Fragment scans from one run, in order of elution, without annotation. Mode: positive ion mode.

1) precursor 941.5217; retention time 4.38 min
strong (>30%): 81.0700 95.0837 105.0672 107.0819 109.0641 109.1012 111.0794 119.0826 123.0787 131.0832 147.1139 157.0987 163.0733 163.1059

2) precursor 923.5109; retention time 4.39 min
strong (>30%): 79.0538 81.0323 81.0666 95.0467 95.0831 99.0415 107.0487 107.0840 109.0642 119.0821 121.0662 175.1094 193.1196 225.1619

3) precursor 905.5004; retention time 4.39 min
strong (>30%): 81.0336 81.0662 91.0537 95.0477 95.0849 109.0266 109.0635 125.0941 149.0590 173.1299
medium (5-30%): 107.0849 123.0786 177.0877 289.1041

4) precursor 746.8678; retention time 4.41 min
strong (>30%): 81.0689 93.0690 95.0483 95.0845 107.0841 109.0636 111.0793 119.0842 121.0998 123.0792 147.1153 175.1104 215.1410 233.1522

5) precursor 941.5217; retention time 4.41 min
strong (>30%): 81.0695 95.0487 95.0845 99.0450 109.0632 123.0432 123.0779 133.0996 137.0943 147.0791 147.1149 149.0954 161.0924 189.1231

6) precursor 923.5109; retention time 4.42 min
strong (>30%): 69.0323 81.0673 83.0845 95.0861 105.0668 107.0841 109.0623 119.0835 121.0637 133.1005 139.1086 159.1186 161.0927 189.1259

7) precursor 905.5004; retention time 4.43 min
strong (>30%): 81.0328 93.0667 95.0830 109.0257 147.1143 175.1100
medium (5-30%): 99.0388 107.0845 141.0511 149.0959 165.0892 177.0507 243.0997 539.4455

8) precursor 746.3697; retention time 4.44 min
strong (>30%): 67.0534 79.0533 81.0690 95.0479 95.0845 105.0685 107.0844 109.0635 111.0794 119.0840 123.0792 147.1156 175.1101 233.1522

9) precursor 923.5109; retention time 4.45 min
strong (>30%): 55.0180 69.0316 81.0671 91.0543 96.0517 99.0430 107.0468 109.0623 133.1001 147.1142 165.1268 187.1107 199.1423 227.1389

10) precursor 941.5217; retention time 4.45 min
strong (>30%): 81.0696 83.0490 95.0852 109.0633 119.0845 123.0789 133.0636 137.0938 147.1141 149.0965 151.1062 159.1173 173.1304
medium (5-30%): 93.0687

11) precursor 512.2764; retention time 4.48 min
strong (>30%): 67.0534 69.0694 77.0378 79.0533 81.0690 89.0584 91.0533 93.0687 95.0843 105.0685 107.0843 109.0634 119.0838 123.0789

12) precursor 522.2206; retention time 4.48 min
strong (>30%): 67.0533 77.0379 79.0535 81.0688 89.0586 91.0536 93.0689 95.0844 98.9832 105.0688 107.0845 109.0638 119.0843 123.0792

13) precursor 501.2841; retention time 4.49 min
strong (>30%): 67.0535 69.0694 77.0377 79.0537 81.0690 91.0528 93.0692 95.0847 98.9829 105.0682 107.0847 109.0636 119.0841 123.0794

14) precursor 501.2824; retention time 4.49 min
strong (>30%): 67.0535 69.0685 77.0374 79.0537 81.0690 89.0590 91.0532 93.0692 95.0844 105.0684 107.0839 109.0632 119.0842 123.0794

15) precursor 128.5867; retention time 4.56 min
strong (>30%): 67.0536 69.0686 70.0644 77.0379 79.0539 81.0689 87.0434 89.0587 91.0534 93.0692 95.0844 105.0690 107.0843 119.0841

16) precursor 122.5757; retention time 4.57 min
strong (>30%): 62.9227 67.0476 69.0629 70.0583 77.0313 79.0466 81.0618 89.0506 91.0454 93.0603 95.0762 105.0590 107.0750 119.0738

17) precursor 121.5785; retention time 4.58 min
strong (>30%): 62.9286 67.0538 69.0692 70.0646 73.0277 77.0378 79.0532 81.0688 89.0589 91.0536 93.0690 95.0844 107.0844 119.0843

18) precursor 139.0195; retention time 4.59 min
strong (>30%): 62.9217 67.0470 69.0626 70.0573 73.0208 77.0306 79.0455 81.0611 89.0504 91.0442 93.0599 95.0751 107.0739 119.0733

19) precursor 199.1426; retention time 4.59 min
strong (>30%): 62.9284 67.0535 69.0690 70.0645 77.0379 79.0531 81.0692 89.0582 91.0536 93.0693 95.0844 105.0683 107.0842 119.0845

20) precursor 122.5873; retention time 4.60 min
strong (>30%): 62.9280 67.0537 69.0695 77.0377 79.0534 81.0689 87.0435 89.0587 91.0531 93.0690 95.0848 105.0693 107.0843 119.0842

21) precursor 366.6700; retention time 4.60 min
strong (>30%): 67.0536 69.0690 77.0380 79.0533 81.0693 89.0588 91.0537 93.0689 95.0844 105.0689 107.0844 119.0841
medium (5-30%): 121.1001 131.0840

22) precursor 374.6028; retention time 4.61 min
strong (>30%): 67.0472 69.0626 77.0305 79.0459 81.0614 89.0508 91.0449 93.0602 95.0755 105.0591 107.0743 119.0734 131.0721 133.0868

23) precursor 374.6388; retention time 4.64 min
strong (>30%): 67.0535 69.0691 77.0377 79.0535 81.0691 91.0532 93.0686 95.0846 105.0686 107.0846 109.1000 119.0842 131.0846 133.0995

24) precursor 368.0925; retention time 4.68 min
strong (>30%): 67.0534 69.0693 71.0482 77.0377 79.0535 81.0689 89.0586 91.0534 93.0689 95.0844 105.0689 107.0847 109.0271 119.0842

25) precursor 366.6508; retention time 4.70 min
strong (>30%): 67.0535 69.0691 77.0377 79.0536 81.0690 89.0589 91.0532 93.0686 95.0845 105.0691 107.0838 109.0273 109.1000 119.0841

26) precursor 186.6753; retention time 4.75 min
strong (>30%): 62.9282 67.0535 69.0692 71.0847 77.0375 79.0534 81.0689 87.0429 89.0589 91.0532 93.0688 95.0845 105.0685 107.0845

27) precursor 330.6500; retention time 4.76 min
strong (>30%): 67.0536 69.0692 71.0850 77.0378 79.0532 81.0690 83.0851 85.1006 89.0591 91.0534 95.0844 109.0999
medium (5-30%): 107.0846 119.0846

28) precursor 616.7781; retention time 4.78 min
strong (>30%): 71.0849 81.0691 85.1003 95.0845 539.2855
medium (5-30%): 67.0536 69.0326 69.0693 73.0278 83.0847 109.0275 109.1003 111.0428 313.2717

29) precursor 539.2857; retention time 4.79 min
strong (>30%): 57.0699 69.0326 71.0839 73.0264 85.0273 85.0999 109.0275 111.0429 127.0367
medium (5-30%): 55.0168 57.0341 67.0541 81.0679 136.9903

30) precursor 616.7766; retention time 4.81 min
strong (>30%): 67.0535 71.0850 81.0694 85.1005 95.0845 539.2856
medium (5-30%): 69.0694 73.0279 83.0848 89.0588 97.0999 109.0273 109.1001 313.2716

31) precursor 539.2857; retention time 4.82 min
strong (>30%): 55.0173 57.0327 57.0692 69.0328 71.0849 73.0269 81.0324 85.0271 95.0839 109.0269 111.0436
medium (5-30%): 53.0377 55.0535 85.1003

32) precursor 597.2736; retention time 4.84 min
strong (>30%): 71.0852 85.1006 95.0847 539.2864
medium (5-30%): 67.0534 69.0327 69.0692 73.0277 81.0691 83.0848 97.1002 109.0275 109.1000 313.2724

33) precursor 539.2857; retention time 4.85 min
strong (>30%): 57.0692 69.0322 71.0846 73.0283 95.0855 109.0258 111.0422
medium (5-30%): 53.0378 55.0171 55.0531 57.0332 81.0327 85.1002 132.9933

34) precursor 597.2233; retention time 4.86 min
strong (>30%): 71.0790 85.0931 95.0764 539.2394
medium (5-30%): 67.0478 69.0269 69.0631 73.0214 81.0621 83.0775 97.0917 109.0177 109.0906 313.2448

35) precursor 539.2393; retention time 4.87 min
strong (>30%): 53.0329 57.0284 57.0645 69.0270 71.0781 81.0255 85.0195 109.0172 111.0338
medium (5-30%): 55.0121 67.0488 73.0216 85.0941 132.9834

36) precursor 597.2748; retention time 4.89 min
strong (>30%): 71.0850 85.1004 95.0847 539.2856
medium (5-30%): 67.0536 69.0327 69.0691 73.0278 81.0690 83.0848 109.0273 109.1001 111.0430 313.2718

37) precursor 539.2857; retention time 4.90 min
strong (>30%): 55.0166 57.0319 57.0689 69.0327 71.0841 73.0276 81.0326 85.0277 95.0841 109.0274 111.0420 132.9938
medium (5-30%): 67.0541 99.0430

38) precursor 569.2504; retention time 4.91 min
strong (>30%): 71.0784 85.0925 95.0757 539.2350
medium (5-30%): 67.0472 69.0263 69.0626 73.0209 81.0616 83.0771 97.0908 109.0168 109.0897 313.2423

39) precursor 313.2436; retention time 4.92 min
strong (>30%): 55.0495 57.0276 57.0644 67.0509
medium (5-30%): 67.0631 250.8940

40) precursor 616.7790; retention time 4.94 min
strong (>30%): 71.0850 81.0693 83.0848 85.1003 95.0847 539.2853
medium (5-30%): 67.0533 69.0692 73.0276 77.0374 97.1003 109.0269 109.1001 313.2716

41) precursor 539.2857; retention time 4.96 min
strong (>30%): 55.0162 57.0692 67.0524 69.0319 109.0253 111.0428
medium (5-30%): 57.0326 67.0208 73.0287 83.0845 109.0977 110.0371 136.9883 211.1400

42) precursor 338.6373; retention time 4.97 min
strong (>30%): 67.0535 69.0691 71.0852 77.0383 81.0690 83.0848 85.1005 91.0536 95.0844
medium (5-30%): 70.0648 73.0461 79.0530 89.0592 109.1002

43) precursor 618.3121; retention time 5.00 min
strong (>30%): 67.0534 69.0690 70.0645 71.0846 77.0380 79.0537 81.0691 88.0747 91.0532 95.0846
medium (5-30%): 85.1005 89.0590 93.0687 119.0844

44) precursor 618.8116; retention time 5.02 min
strong (>30%): 67.0534 69.0692 70.0644 71.0847 77.0377 79.0533 81.0689 85.1008 88.0750 89.0587 91.0535 93.0690 95.0847 107.0841

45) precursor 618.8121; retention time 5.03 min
strong (>30%): 67.0536 69.0691 70.0648 71.0849 77.0379 79.0535 81.0691 87.0434 89.0591 91.0532 93.0688 95.0848 105.0684 119.0839

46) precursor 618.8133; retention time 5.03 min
strong (>30%): 67.0536 69.0691 70.0647 71.0481 71.0853 77.0380 79.0536 81.0688 88.0748 89.0589 91.0534 95.0847 105.0684 119.0842

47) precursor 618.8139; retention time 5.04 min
strong (>30%): 67.0534 69.0692 70.0644 71.0846 73.0459 77.0379 79.0538 81.0693 89.0590 91.0533 93.0687 95.0843 107.0846 119.0844

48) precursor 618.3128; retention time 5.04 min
strong (>30%): 67.0536 69.0690 70.0645 71.0851 73.0454 77.0378 79.0536 81.0691 87.0435 89.0588 91.0533 93.0689 95.0846 119.0846

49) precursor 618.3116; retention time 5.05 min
strong (>30%): 67.0535 69.0693 70.0647 71.0848 73.0461 77.0378 79.0534 81.0688 83.0848 89.0589 91.0530 95.0849 109.1000 119.0846

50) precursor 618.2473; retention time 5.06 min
strong (>30%): 67.0471 69.0624 70.0578 71.0781 77.0305 79.0450 81.0612 83.0764 89.0504 91.0445 93.0599 95.0752 107.0742 119.0727

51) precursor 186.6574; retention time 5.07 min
strong (>30%): 67.0535 69.0692 70.0644 71.0846 77.0378 79.0535 81.0693 83.0845 89.0588 91.0536 95.0842 107.0844 109.1002 119.0844

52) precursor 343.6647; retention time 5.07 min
strong (>30%): 67.0536 69.0692 70.0647 71.0847 77.0378 79.0532 81.0687 83.0846 89.0594 91.0535 95.0846 97.0995 109.1001 119.0846

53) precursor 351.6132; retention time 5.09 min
strong (>30%): 67.0470 69.0624 71.0783 77.0305 79.0462 81.0611 83.0769 89.0503 91.0445 93.0603 95.0758 97.0912 109.0896 121.0885

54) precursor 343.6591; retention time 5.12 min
strong (>30%): 67.0535 69.0693 70.0647 71.0849 77.0378 79.0541 81.0691 83.0845 85.1004 89.0589 91.0535 95.0845 109.1000 119.0843

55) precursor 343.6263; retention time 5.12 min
strong (>30%): 67.0471 69.0622 71.0780 77.0303 79.0457 81.0611 83.0765 85.0920 89.0502 91.0444 95.0756 107.0742 109.0891 119.0726

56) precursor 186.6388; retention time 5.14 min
strong (>30%): 67.0471 69.0627 70.0584 71.0783 77.0305 81.0615 89.0503 91.0445 95.0758 107.0742 119.0733
medium (5-30%): 79.0461 83.0771 85.0921

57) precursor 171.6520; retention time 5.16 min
strong (>30%): 67.0534 69.0689 70.0645 71.0846 77.0379 81.0693 89.0587 91.0534 95.0844 119.0839
medium (5-30%): 71.0479 79.0533 87.0432 107.0845

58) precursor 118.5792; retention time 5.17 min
strong (>30%): 67.0531 69.0693 70.0647 71.0848 77.0381 79.0533 81.0691 89.0588 91.0532 95.0847
medium (5-30%): 62.9283 85.1006 107.0840 109.0998

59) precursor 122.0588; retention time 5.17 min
strong (>30%): 67.0537 69.0693 70.0643 71.0848 77.0379 79.0536 81.0689 89.0588 91.0535 119.0838
medium (5-30%): 62.9284 83.0844 87.0426 95.0850

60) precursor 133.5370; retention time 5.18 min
strong (>30%): 67.0534 69.0692 70.0645 71.0843 77.0382 79.0532 81.0691 89.0590 91.0533 93.0693 95.0849 119.0841
medium (5-30%): 87.0434 88.0748

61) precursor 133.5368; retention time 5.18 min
strong (>30%): 62.9284 67.0533 69.0691 70.0643 71.0854 77.0376 79.0534 81.0689 89.0587 91.0533 95.0847 119.0840
medium (5-30%): 107.0840 109.0999

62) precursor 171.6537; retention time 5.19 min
strong (>30%): 62.9284 67.0537 69.0697 70.0648 71.0849 77.0383 79.0533 81.0694 89.0593 91.0532
medium (5-30%): 71.0483 87.0433 95.0841 133.0853

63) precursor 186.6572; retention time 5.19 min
strong (>30%): 62.9284 67.0535 69.0687 70.0649 71.0848 77.0380 79.0533 81.0690 89.0589 91.0534 95.0843
medium (5-30%): 71.0481 73.0282 93.0676

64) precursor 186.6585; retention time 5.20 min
strong (>30%): 67.0533 69.0692 70.0645 71.0847 77.0377 79.0536 81.0696 89.0586 91.0534 95.0844
medium (5-30%): 62.9284 87.0426 93.0687 107.0840

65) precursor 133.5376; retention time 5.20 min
strong (>30%): 67.0535 69.0689 70.0645 71.0848 73.0280 73.0458 77.0377 79.0535 81.0693 87.0437 89.0591 91.0532 95.0840 119.0846

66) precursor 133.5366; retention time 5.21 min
strong (>30%): 62.9284 67.0538 70.0646 71.0846 73.0458 77.0376 79.0531 81.0693 89.0587 91.0535
medium (5-30%): 69.0692 83.0846 95.0846 119.0838

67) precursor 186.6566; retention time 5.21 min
strong (>30%): 67.0534 69.0690 71.0843 73.0457 77.0376 79.0531 81.0692 89.0590 91.0535
medium (5-30%): 62.9279 70.0640 85.1001 93.0686 95.0849

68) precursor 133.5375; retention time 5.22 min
strong (>30%): 67.0534 69.0690 70.0648 71.0848 73.0458 77.0383 79.0535 81.0685 89.0587 91.0537 95.0839
medium (5-30%): 62.9280 71.0485 87.0435

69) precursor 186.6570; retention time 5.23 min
strong (>30%): 67.0533 69.0692 71.0849 73.0457 77.0375 81.0687 89.0590 91.0534
medium (5-30%): 60.0436 62.9286 70.0644 79.0533 87.0430 95.0849

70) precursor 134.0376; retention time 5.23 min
strong (>30%): 67.0534 69.0694 71.0850 73.0460 77.0376 81.0691 89.0590 91.0540
medium (5-30%): 60.0437 70.0645 79.0539 88.0751 93.0689 95.0845

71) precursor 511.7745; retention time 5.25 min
strong (>30%): 67.0535 69.0694 71.0846 77.0379 81.0687 89.0588 91.0537
medium (5-30%): 60.0443 62.9282 70.0650 79.0538 87.0431 93.0688 95.0843

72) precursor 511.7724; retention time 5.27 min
strong (>30%): 60.0440 67.0534 71.0845 77.0377 89.0589 91.0531
medium (5-30%): 62.9285 69.0691 70.0650 79.0535 81.0687 85.1005 95.0844 105.0688

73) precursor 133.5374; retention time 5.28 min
strong (>30%): 60.0436 67.0532 71.0848 77.0376 89.0589 91.0533
medium (5-30%): 62.9286 69.0691 70.0651 79.0532 81.0688 95.0845 105.0687 119.0843

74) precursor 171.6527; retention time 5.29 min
strong (>30%): 62.9280 67.0538 69.0692 70.0647 71.0846 77.0384 79.0536 81.0689 89.0588 91.0532
medium (5-30%): 71.0480 93.0690 119.0840 133.0857

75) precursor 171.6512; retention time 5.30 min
strong (>30%): 62.9280 65.0377 67.0534 69.0693 70.0644 71.0847 77.0379 79.0536 81.0690 87.0431 89.0586 91.0533
medium (5-30%): 60.0433 95.0846

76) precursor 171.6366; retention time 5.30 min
strong (>30%): 67.0471 69.0628 71.0781 77.0303 79.0456 89.0502 91.0445
medium (5-30%): 62.9220 65.0314 70.0575 81.0609 95.0753 105.0582 119.0724

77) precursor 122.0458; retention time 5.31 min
strong (>30%): 62.9223 67.0468 69.0620 70.0581 71.0779 77.0300 79.0455 81.0605 89.0504 91.0443
medium (5-30%): 60.0378 71.0407 87.0343 95.0753

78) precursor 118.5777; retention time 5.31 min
strong (>30%): 62.9280 67.0534 69.0687 71.0851 77.0379 81.0690 89.0588 91.0534
medium (5-30%): 65.0374 70.0642 79.0530 83.0845 87.0433 95.0842

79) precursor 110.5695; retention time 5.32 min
strong (>30%): 65.0378 67.0538 71.0847 77.0379 79.0533 81.0691 89.0588 91.0531
medium (5-30%): 62.9283 69.0689 70.0643 85.1005 87.0425 95.0847

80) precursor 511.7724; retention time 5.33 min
strong (>30%): 62.9285 65.0378 67.0535 69.0691 70.0648 77.0381 79.0536 81.0687 87.0429 89.0587 91.0531 95.0846
medium (5-30%): 71.0847 119.0843

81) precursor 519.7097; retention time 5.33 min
strong (>30%): 62.9225 65.0318 67.0468 69.0625 70.0573 71.0781 77.0301 79.0462 81.0614 87.0351 89.0501 91.0450 95.0756
medium (5-30%): 119.0734

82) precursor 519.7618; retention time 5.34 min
strong (>30%): 62.9283 65.0377 67.0533 69.0691 70.0645 71.0484 71.0842 77.0377 79.0538 81.0689 89.0589 91.0536
medium (5-30%): 87.0433 119.0840

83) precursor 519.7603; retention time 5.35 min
strong (>30%): 62.9280 65.0378 67.0533 69.0692 70.0649 71.0843 77.0378 79.0534 81.0692 89.0585 91.0532 95.0845 105.0682
medium (5-30%): 87.0431

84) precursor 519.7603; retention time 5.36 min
strong (>30%): 65.0376 67.0535 69.0689 70.0650 71.0848 77.0375 79.0538 81.0686 89.0590 91.0534
medium (5-30%): 62.9280 87.0427 93.0689 95.0846

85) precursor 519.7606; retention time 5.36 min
strong (>30%): 65.0379 67.0533 69.0692 70.0646 71.0847 77.0378 79.0532 81.0691 89.0588 91.0532 95.0849
medium (5-30%): 62.9283 88.0746 105.0691

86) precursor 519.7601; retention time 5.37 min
strong (>30%): 62.9280 65.0377 67.0535 69.0688 70.0641 77.0376 79.0534 81.0692 89.0588 91.0535
medium (5-30%): 71.0845 93.0693 95.0842 105.0685

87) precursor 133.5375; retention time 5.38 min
strong (>30%): 62.9281 65.0375 67.0538 69.0687 70.0640 71.0846 73.0275 77.0379 79.0532 81.0691 88.0745 89.0589 91.0532 93.0688

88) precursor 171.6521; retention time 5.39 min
strong (>30%): 62.9280 65.0377 67.0535 69.0693 70.0645 71.0852 73.0275 73.0462 77.0378 79.0536 81.0691 89.0590 91.0536 95.0846

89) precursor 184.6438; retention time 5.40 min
strong (>30%): 62.9229 65.0325 67.0477 69.0633 70.0582 71.0788 73.0213 73.0396 77.0313 79.0467 81.0625 89.0511 91.0454 95.0761

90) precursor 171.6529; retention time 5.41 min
strong (>30%): 65.0377 67.0534 70.0650 73.0461 77.0378 81.0689 89.0584 91.0532
medium (5-30%): 62.9281 69.0692 71.0843 79.0533 88.0749 95.0840

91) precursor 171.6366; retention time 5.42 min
strong (>30%): 73.0389 89.0502
medium (5-30%): 65.0315 67.0471 69.0625 70.0574 71.0777 75.0181 77.0300 79.0452 81.0612 87.0347 91.0447 132.9993

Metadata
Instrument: 6540 Q-TOF LC/MS
Preparation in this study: Purified toxin standards analysed by reverse-phase LC-MS/MS on an Agilent 6540 Q-TOF.
Study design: Each run is a single purified toxin, so there are no biological comparison groups.
This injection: material: maitotoxin-3; run type: standard
Study: MetaboLights MTBLS599 - GNPS Marine toxins spectral database for dereplication purpose
Keywords: GNPS Metabolomics MetaboLights
